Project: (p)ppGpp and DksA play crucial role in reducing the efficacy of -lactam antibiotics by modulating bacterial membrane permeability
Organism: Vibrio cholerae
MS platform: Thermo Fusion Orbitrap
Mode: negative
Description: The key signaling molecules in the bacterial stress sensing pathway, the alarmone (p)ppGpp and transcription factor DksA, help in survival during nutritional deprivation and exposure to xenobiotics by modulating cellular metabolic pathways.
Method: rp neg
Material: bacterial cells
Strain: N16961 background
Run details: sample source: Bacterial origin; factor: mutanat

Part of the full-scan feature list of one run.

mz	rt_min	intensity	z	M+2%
229.9373	13.23	2.9e3	-	-
381.9255	13.23	2.8e3	-	-
91.0137	13.26	1.4e4	-	-
280.9403	13.26	4.5e3	-	-
480.8863	13.26	3.9e3	-	-
588.6562	13.26	3.6e3	-	-
459.8757	13.26	2.7e3	-	-
207.9186	13.30	3.6e4	-	-
326.9035	13.30	3.1e4	-	-
197.8898	13.30	2.8e4	-	-
102.9486	13.30	2.6e4	-	-
170.8708	13.30	1.9e4	-	-
216.8771	13.30	1.8e4	-	-
172.8678	13.30	1.7e4	-	-
136.8630	13.30	1.7e4	-	-
90.9933	13.30	1.7e4	-	-
141.8679	13.30	1.2e4	-	-
224.9088	13.30	1.1e4	-	-
182.8966	13.30	1.1e4	-	-
185.8657	13.30	9.7e3	-	-
163.9287	13.30	9.1e3	-	-
153.8999	13.30	8.4e3	-	-
396.8913	13.30	5.5e3	-	-
130.9574	13.30	4.4e3	-	-
424.8182	13.30	4.4e3	-	-
524.8490	13.30	4.1e3	-	-
292.9584	13.30	3.9e3	-	-
128.8779	13.30	3.8e3	-	-
393.8940	13.30	3.5e3	-	-
90.9929	13.33	1.7e4	-	-
112.9996	13.33	1.4e4	-	-
194.9886	13.33	4.5e3	-	-
124.0402	13.33	4.5e3	-	-
186.9340	13.33	4.2e3	-	-
266.9520	13.36	5.0e3	-	-
482.8997	13.36	4.6e3	-	-
172.0978	13.36	2.8e3	-	-
208.9365	13.39	8.4e3	-	-
236.9365	13.39	4.6e3	-	-
596.6667	13.42	5.0e3	-	-
408.8872	13.42	3.7e3	-	-
187.9343	13.42	3.3e3	-	-
378.8967	13.42	3.0e3	-	-
403.9075	13.45	4.0e3	-	-
426.0224	13.45	3.4e3	-	-
198.9227	13.45	3.3e3	-	-
321.9046	13.45	3.2e3	-	-
91.0145	13.47	1.2e4	-	-
360.9709	13.47	3.0e3	-	-
313.8806	13.47	2.9e3	-	-
90.7732	13.50	5.3e3	-	-
418.8897	13.50	3.4e3	-	-
212.9293	13.50	3.1e3	-	-
199.8994	13.50	2.9e3	-	-
174.8285	13.53	4.2e3	-	-
155.0348	13.53	3.0e3	-	-
211.9465	13.53	3.0e3	-	-
403.8786	13.56	3.9e3	-	-
314.9529	13.56	3.7e3	-	-
200.0631	13.56	3.3e3	-	-
438.8739	13.56	3.2e3	-	-
291.8838	13.56	2.4e3	-	-
468.8970	13.62	4.3e3	-	-
384.8625	13.65	6.3e3	-	-
157.8629	13.65	3.9e3	-	-
215.0098	13.65	3.0e3	-	-
296.8905	13.68	3.7e3	-	-
127.0763	13.68	3.4e3	-	-
377.0056	13.74	3.1e3	-	-
203.8863	13.74	2.2e3	-	-
117.0192	13.77	3.1e4	-	-
354.9454	13.77	3.6e3	-	-
144.0301	13.77	2.4e3	-	-
90.9925	13.80	1.4e4	-	-
171.8317	13.80	2.7e3	-	-
208.9365	13.83	9.5e3	-	-
